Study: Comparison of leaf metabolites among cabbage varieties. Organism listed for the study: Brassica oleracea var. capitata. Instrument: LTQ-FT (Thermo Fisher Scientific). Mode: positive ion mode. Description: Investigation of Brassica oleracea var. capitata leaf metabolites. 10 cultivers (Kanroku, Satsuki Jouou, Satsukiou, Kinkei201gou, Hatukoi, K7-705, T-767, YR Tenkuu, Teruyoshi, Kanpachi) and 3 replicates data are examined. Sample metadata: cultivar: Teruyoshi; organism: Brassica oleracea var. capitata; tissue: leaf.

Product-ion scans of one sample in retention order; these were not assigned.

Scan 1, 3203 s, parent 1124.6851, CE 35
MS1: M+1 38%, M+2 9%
- STRONG (15-100%): 1065.612 / 1066.640 / 1106.701
- WEAK (0-15%): 863.526 / 864.558 / 994.582 / 995.661 / 1038.692 / 1095.548 / 1096.701 / 1105.725

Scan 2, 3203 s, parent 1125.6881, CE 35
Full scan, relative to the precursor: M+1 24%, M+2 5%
- STRONG (15-100%): 1066.621 / 1067.626 / 1106.703 / 1107.734
- WEAK (0-15%): 995.645 / 996.660 / 1038.630 / 1039.717 / 1096.672 / 1097.764

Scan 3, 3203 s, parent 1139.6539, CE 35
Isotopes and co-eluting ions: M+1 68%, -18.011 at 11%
- STRONG (15-100%): 1081.588 / 1121.678
- WEAK (0-15%): 1010.695 / 1053.631 / 1111.722 / 1121.020

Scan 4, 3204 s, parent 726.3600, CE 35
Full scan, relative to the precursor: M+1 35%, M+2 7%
- STRONG (15-100%): 609.374 / 635.853 / 707.393
- WEAK (0-15%): 276.987 / 371.207 / 417.457 / 527.600 / 605.493 / 613.576 / 614.469 / 665.574 / 669.330 / 698.389 / 708.266 / 710.281

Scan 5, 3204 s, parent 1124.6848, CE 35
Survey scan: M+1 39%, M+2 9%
- STRONG (15-100%): 1065.707 / 1066.647 / 1105.715 / 1106.661
- WEAK (0-15%): 863.474 / 994.583 / 995.610 / 1037.658 / 1038.638 / 1095.635 / 1096.789

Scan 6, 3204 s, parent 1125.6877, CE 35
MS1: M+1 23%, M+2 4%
- STRONG (15-100%): 1066.665 / 1067.645 / 1106.634 / 1107.647
- WEAK (0-15%): 995.563 / 996.680 / 1038.628 / 1039.660 / 1065.970 / 1096.625 / 1097.629

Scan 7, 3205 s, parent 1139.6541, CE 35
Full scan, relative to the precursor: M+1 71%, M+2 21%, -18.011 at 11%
- STRONG (15-100%): 1081.595 / 1121.594
- WEAK (0-15%): 1010.540 / 1053.575 / 1111.697

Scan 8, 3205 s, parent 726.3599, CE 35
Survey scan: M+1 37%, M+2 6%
- STRONG (15-100%): 609.314 / 613.388
- WEAK (0-15%): 309.184 / 452.435 / 453.229 / 455.423 / 465.014 / 560.631 / 595.710 / 614.341 / 622.360 / 640.584 / 662.308 / 676.762 / 680.942 / 692.192 / 707.886

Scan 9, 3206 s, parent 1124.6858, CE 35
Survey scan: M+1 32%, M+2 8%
- STRONG (15-100%): 1065.653 / 1066.605 / 1105.794 / 1106.694
- WEAK (0-15%): 864.663 / 994.600 / 995.704 / 1037.625 / 1038.730 / 1095.588 / 1096.703

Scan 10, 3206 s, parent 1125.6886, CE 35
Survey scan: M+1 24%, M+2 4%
- STRONG (15-100%): 1066.587 / 1067.614 / 1107.727
- WEAK (0-15%): 865.568 / 995.784 / 996.578 / 1039.595 / 1063.793 / 1097.704 / 1106.648

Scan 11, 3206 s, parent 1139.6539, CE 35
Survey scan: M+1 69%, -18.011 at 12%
- STRONG (15-100%): 1081.594 / 1121.606
- WEAK (0-15%): 1010.550 / 1053.566 / 1082.676 / 1111.624

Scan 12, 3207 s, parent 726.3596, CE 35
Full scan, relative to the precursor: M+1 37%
- STRONG (15-100%): 609.320
- WEAK (0-15%): 311.065 / 388.301 / 507.855 / 514.910 / 547.961 / 552.572 / 594.770 / 597.199 / 613.654 / 641.611 / 642.235 / 680.045 / 680.720 / 700.975 / 707.286
